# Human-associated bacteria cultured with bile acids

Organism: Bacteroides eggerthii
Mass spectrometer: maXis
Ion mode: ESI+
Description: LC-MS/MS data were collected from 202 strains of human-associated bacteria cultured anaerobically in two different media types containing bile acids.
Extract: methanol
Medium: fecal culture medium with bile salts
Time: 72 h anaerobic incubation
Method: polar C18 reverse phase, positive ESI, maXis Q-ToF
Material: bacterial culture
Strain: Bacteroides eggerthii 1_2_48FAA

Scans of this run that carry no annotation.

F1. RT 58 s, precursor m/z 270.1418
84.044 7
110.073 9
121.066 23
127.087 11
136.064 51
137.047 100
138.050 8
152.056 35
224.102 11
252.100 15

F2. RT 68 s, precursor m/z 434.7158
86.060 59
170.080 58
171.076 100
197.108 70
201.069 50
214.134 76
244.131 55
284.095 49
323.150 87
427.240 68

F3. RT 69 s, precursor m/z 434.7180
84.082 61
141.105 49
155.082 94
169.098 61
170.082 61
197.104 100
244.128 89
301.151 53
339.158 50
427.234 78

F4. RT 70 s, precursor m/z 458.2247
86.062 67
116.071 66
143.082 34
157.099 67
159.077 25
171.077 74
185.093 26
242.113 50
272.124 100
315.165 23

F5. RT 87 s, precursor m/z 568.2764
127.088 97
155.082 100
171.074 41
240.104 24
244.130 47
318.126 35
325.149 36
414.202 48
511.259 54
568.269 67

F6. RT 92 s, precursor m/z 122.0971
77.039 29
79.056 41
95.050 6
96.058 5
103.055 68
104.059 14
105.045 17
105.070 100
106.073 9
108.959 4

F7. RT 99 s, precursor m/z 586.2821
155.083 32
217.119 67
226.124 32
242.116 75
254.112 29
256.131 36
274.140 100
283.145 29
352.174 28
442.236 29

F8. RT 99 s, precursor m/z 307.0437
105.002 11
140.017 33
141.024 10
158.029 24
184.031 13
186.022 100
187.024 11
192.075 13
195.114 35
217.997 32

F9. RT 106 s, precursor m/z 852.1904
86.097 19
185.161 4
227.137 4
229.049 4
229.155 100
230.160 13
231.171 53
232.176 8
622.025 11

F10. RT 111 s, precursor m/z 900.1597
116.072 29
136.076 11
279.135 100
280.140 16

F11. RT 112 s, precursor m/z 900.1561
116.071 21
136.076 20
262.110 6
279.135 100
280.137 15
281.136 4

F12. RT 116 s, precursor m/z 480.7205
86.062 40
136.076 23
186.111 31
201.126 100
293.149 52
295.146 25
311.162 41
318.159 30
442.198 27
461.210 25

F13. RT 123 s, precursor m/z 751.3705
138.057 11
226.074 8
226.117 14
244.171 22
275.180 9
301.190 27
450.839 9
469.237 9
469.279 21
751.378 100

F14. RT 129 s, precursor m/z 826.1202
188.072 34
189.073 4
205.097 11
622.029 100
623.032 10

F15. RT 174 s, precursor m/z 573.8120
110.072 16
116.072 100
127.090 11
187.109 80
215.101 23
251.152 15
344.145 11
365.193 12
494.233 14
571.277 11

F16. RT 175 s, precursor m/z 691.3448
173.127 16
201.122 31
213.126 100
214.128 15
226.123 15
251.130 18
332.159 28
365.074 15
386.165 16
434.964 12

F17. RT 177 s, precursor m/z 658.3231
102.057 11
116.072 100
129.101 16
217.134 38
226.155 54
227.104 61
228.107 10
245.115 14
340.131 15
389.216 19

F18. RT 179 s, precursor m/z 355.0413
233.042 33
235.053 42
247.023 30
252.036 44
253.014 18
253.034 17
263.051 21
265.030 100
267.028 31
309.053 38

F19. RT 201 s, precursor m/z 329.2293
107.983 9
170.079 8
220.963 9
222.099 11
240.813 8
254.120 7
255.055 10
296.083 7
309.214 9
329.227 100

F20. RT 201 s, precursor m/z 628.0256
86.096 20
136.076 19
187.112 39
215.102 15
229.154 100
292.127 17
609.314 19
622.039 21
624.041 15
625.043 21

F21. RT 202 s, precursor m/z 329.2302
119.088 8
126.092 8
127.058 8
146.042 7
167.002 7
178.056 7
239.122 10
241.066 8
246.819 7
329.231 100

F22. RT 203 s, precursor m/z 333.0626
84.079 8
111.001 8
130.067 12
131.067 13
182.100 8
189.867 8
191.924 9
259.023 11
276.953 8
333.059 100

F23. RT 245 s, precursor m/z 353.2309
149.131 8
173.133 8
210.904 9
211.970 8
247.001 8
248.045 8
253.912 8
269.106 12
279.108 8
353.231 100

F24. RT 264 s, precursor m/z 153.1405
80.050 9
96.084 9
98.062 9
109.032 8
110.063 15
110.945 8
111.091 7
120.998 9
124.087 8
153.140 100

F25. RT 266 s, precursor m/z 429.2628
118.945 68
122.062 72
140.069 79
175.032 84
184.021 78
205.946 96
327.078 71
352.184 71
380.753 82
427.219 100

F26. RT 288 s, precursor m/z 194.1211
76.928 10
77.041 11
107.050 72
118.920 12
125.064 8
135.045 100
136.930 8
142.989 8
152.928 9
186.935 14

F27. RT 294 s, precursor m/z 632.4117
355.263 100
356.268 26
357.271 3
373.275 22
374.278 6
447.243 15
448.245 6
465.253 23
466.256 8
483.262 5

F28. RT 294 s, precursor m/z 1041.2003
355.265 31
373.275 60
374.279 16
632.414 100
632.914 83
633.415 39
817.584 29
818.582 14
855.529 70
856.533 36

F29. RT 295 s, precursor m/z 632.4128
337.253 9
355.264 100
356.267 25
373.272 16
431.280 7
447.243 20
448.248 5
465.252 25
466.254 8
483.266 5

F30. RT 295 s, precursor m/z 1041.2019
355.262 43
373.276 70
374.275 22
623.405 16
632.413 88
632.915 100
633.415 30
817.580 31
855.531 64
856.535 36

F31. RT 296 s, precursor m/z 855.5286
355.264 14
431.277 8
432.286 9
447.247 61
448.248 15
465.253 42
466.257 20
483.261 16
633.875 7
855.532 100

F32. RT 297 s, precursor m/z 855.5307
355.258 9
431.284 16
447.241 54
448.248 19
465.247 43
466.254 23
467.263 10
483.261 13
642.403 9
855.532 100

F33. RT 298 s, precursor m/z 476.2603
355.263 100
356.267 16
373.281 7
420.237 6
429.231 12
432.278 20
433.280 7
447.243 42
465.252 46
466.263 24

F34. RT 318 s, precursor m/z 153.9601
83.945 86
84.048 72
84.081 54
88.953 68
95.060 57
119.952 59
125.109 100
125.942 72
137.109 63
143.926 61

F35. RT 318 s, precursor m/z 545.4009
122.027 4
268.813 4
279.859 5
307.141 4
318.111 6
344.922 4
377.322 5
386.129 4
430.266 4
545.403 100

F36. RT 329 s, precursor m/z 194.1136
77.039 7
90.905 5
107.049 31
119.046 5
135.045 100
156.986 7
170.913 9
179.100 6
188.927 6
194.116 13

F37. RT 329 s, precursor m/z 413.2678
177.959 13
243.072 15
252.977 14
282.981 13
283.020 11
290.804 16
314.909 12
353.159 13
371.815 12
413.264 100

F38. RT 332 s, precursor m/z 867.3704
158.912 5
309.064 4
446.525 4
453.121 5
453.165 100
454.173 43
455.165 12
623.555 4
639.022 4
681.530 6

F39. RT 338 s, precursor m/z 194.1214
91.057 10
107.050 76
111.011 8
114.004 10
135.045 100
136.047 11
149.940 9
157.958 10
168.925 11
194.119 18

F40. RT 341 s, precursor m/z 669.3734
246.930 9
286.106 10
311.202 11
416.294 9
430.236 11
447.060 9
460.497 10
553.329 9
585.811 9
669.371 100

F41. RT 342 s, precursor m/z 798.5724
312.291 16
355.261 20
467.196 10
504.246 10
520.518 10
538.517 100
539.535 25
540.524 21
664.905 10
684.608 12

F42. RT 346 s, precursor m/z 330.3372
84.044 7
106.088 16
241.872 10
263.918 12
286.310 7
291.143 10
309.195 9
312.319 20
313.323 7
330.335 100

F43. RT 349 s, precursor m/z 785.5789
99.046 16
164.155 17
195.142 24
275.199 14
313.964 16
357.280 100
358.288 42
654.053 14
667.336 15
726.132 15

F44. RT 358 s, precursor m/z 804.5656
357.279 7
415.282 100
416.285 18
433.293 16
434.298 3
608.420 6
608.922 4

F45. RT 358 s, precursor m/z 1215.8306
431.256 4
823.539 100
824.541 46
825.544 16

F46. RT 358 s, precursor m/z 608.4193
147.120 4
339.271 7
357.279 100
358.283 26
412.272 5
431.248 16
449.260 26
450.257 6
467.268 10
468.270 4

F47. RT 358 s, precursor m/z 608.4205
339.269 8
357.280 100
358.283 19
403.264 5
412.274 5
431.248 15
432.255 4
449.260 24
450.262 11
467.271 6

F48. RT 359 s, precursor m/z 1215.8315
431.252 6
437.266 3
821.531 5
823.541 100
824.543 63
825.546 17
827.528 4
829.554 8

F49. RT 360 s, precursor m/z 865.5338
80.949 29
337.271 9
357.278 15
437.268 35
438.186 8
473.243 100
473.335 9
474.242 20
475.239 21
823.528 11

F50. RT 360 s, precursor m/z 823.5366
357.311 6
431.247 29
432.276 10
433.218 7
433.297 9
437.268 10
449.259 57
467.266 19
627.388 16
823.542 100

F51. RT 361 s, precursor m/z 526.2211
109.101 29
247.173 28
410.195 31
411.201 92
412.206 25
413.194 26
413.229 34
428.209 37
429.206 100
446.217 63

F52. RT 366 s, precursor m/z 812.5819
240.956 4
326.304 20
327.328 5
449.698 4
534.525 6
552.398 4
552.537 100
553.539 64
554.541 11
689.531 4

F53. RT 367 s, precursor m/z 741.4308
184.071 20
380.997 8
423.205 8
457.662 8
525.108 7
633.448 7
651.368 11
737.489 8
738.518 10
741.433 100

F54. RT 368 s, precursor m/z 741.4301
168.065 7
184.075 22
203.022 10
240.167 6
311.952 6
334.067 7
455.062 6
539.942 7
737.523 8
741.432 100

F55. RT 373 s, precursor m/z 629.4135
104.107 42
248.157 16
270.081 15
364.939 16
369.239 100
377.326 15
508.162 15
573.357 37
574.353 31
629.411 21

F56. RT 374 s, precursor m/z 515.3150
86.095 5
104.068 5
104.108 54
133.064 4
146.984 19
176.996 5
313.272 12
341.087 4
459.250 100
460.251 22

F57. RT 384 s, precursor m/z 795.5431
184.072 5
265.276 4
312.297 6
326.297 4
538.520 100
539.523 24
540.533 8
614.555 8
738.536 8
795.548 58

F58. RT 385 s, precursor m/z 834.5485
184.075 100
185.080 4
283.021 18
348.293 7
574.521 31
575.524 13
576.517 5
683.402 3
834.545 25

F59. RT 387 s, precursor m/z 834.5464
184.074 100
185.076 4
283.023 18
348.291 7
350.294 3
552.534 4
574.516 26
575.521 10
831.702 3
834.550 15

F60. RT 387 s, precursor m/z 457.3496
124.079 11
153.118 18
180.927 12
253.990 11
257.989 11
311.010 11
324.282 13
362.999 11
391.237 20
457.349 100

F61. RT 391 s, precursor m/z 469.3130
85.045 8
190.904 11
202.038 10
253.203 9
316.823 8
386.189 10
395.085 9
397.253 24
398.162 8
469.311 100

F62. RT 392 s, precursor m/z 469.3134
80.948 6
110.063 8
348.698 7
397.261 10
399.767 6
419.243 8
431.255 8
466.133 6
467.212 7
469.311 100

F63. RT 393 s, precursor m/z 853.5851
86.098 9
129.108 7
138.055 7
146.987 5
184.072 13
226.953 6
286.992 10
305.982 27
306.985 5
853.586 100

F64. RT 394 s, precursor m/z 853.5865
125.003 7
204.085 7
286.992 14
287.994 7
303.987 14
305.978 40
307.980 10
794.604 12
795.615 8
853.584 100

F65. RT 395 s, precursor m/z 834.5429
184.074 100
185.079 5
283.019 14
348.286 7
553.532 4
574.515 25
575.518 12
576.526 3
834.546 17

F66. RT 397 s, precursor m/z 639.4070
84.045 7
86.061 9
104.109 7
138.090 7
184.077 8
201.105 8
210.194 8
355.379 8
471.232 8
639.412 100

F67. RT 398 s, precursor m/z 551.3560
124.999 6
184.073 17
184.888 13
193.159 9
243.105 8
326.316 11
331.211 6
343.144 7
477.139 7
551.359 100

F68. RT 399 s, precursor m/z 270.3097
109.100 19
114.094 22
158.151 15
185.040 15
186.222 100
187.224 26
189.112 16
201.140 14
214.112 16
228.999 17

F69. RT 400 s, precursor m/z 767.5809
86.099 14
164.007 15
184.073 39
185.074 19
243.211 20
264.267 13
357.277 100
358.283 58
359.286 13
765.428 12

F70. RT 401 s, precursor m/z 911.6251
138.057 11
184.071 27
260.179 9
269.019 8
432.852 8
674.520 7
756.548 13
854.680 8
909.717 8
911.623 100

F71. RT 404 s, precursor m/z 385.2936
142.048 2
184.074 2
184.885 2
227.070 3
231.135 3
237.100 2
277.729 2
339.157 2
383.277 11
385.292 100

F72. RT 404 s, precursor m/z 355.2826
79.059 9
85.010 8
87.028 14
115.057 9
119.051 18
133.100 11
171.116 10
184.074 12
289.222 9
355.284 100

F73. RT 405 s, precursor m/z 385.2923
128.955 10
135.120 8
184.073 9
229.125 8
256.270 9
297.206 7
305.134 9
315.179 7
355.222 10
385.296 100

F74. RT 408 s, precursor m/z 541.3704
259.908 6
305.104 6
339.298 7
369.222 7
469.308 7
469.345 6
475.352 7
522.371 11
539.345 6
541.368 100

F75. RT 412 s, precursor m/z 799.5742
86.097 5
184.074 100
185.076 4
355.264 53
356.268 14
538.520 24
539.517 9
614.550 10
738.538 6
739.548 4

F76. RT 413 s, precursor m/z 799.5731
184.074 100
185.078 13
355.265 43
356.267 11
538.521 16
539.529 11
614.545 12
615.551 9
738.543 30
797.624 7

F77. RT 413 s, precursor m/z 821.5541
104.106 10
146.985 14
184.074 100
185.076 15
283.017 8
560.514 9
697.481 15
756.565 18
757.545 8
821.544 41

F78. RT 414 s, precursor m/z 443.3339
91.053 5
95.090 7
102.051 6
105.034 7
202.051 5
208.896 5
284.847 6
327.171 6
363.348 6
443.333 100

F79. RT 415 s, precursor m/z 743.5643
184.074 100
185.079 9
267.267 5
341.316 3
603.538 3
605.546 18
606.552 9
743.562 84

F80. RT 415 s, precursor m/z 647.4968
95.086 13
140.967 12
184.078 24
226.951 14
264.268 13
311.289 16
335.192 35
336.187 14
382.335 16
647.491 100

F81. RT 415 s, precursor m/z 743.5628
81.071 2
86.098 2
123.119 1
135.118 2
184.074 40
185.076 3
267.271 1
605.553 8
606.559 5
743.564 100

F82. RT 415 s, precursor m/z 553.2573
123.028 4
184.073 8
191.008 4
261.141 4
299.067 5
419.186 9
550.624 33
551.359 4
551.624 6
553.260 100

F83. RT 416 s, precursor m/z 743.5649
80.948 1
95.088 1
125.001 1
140.070 1
184.074 18
605.553 4
606.547 1
743.566 100

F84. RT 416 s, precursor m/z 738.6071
86.098 3
125.001 3
184.074 100
185.077 13

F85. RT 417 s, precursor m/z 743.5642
184.074 17
265.254 1
308.298 1
605.550 3
606.545 1
739.551 1
743.565 100

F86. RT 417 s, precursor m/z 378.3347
103.053 8
121.067 100
138.091 16
153.059 9
176.148 9
184.077 14
207.131 16
227.143 8
332.296 14
378.330 8

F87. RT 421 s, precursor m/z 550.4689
104.098 55
133.995 52
145.127 69
148.058 65
166.088 52
195.068 75
216.921 75
225.045 52
264.269 100
437.263 61
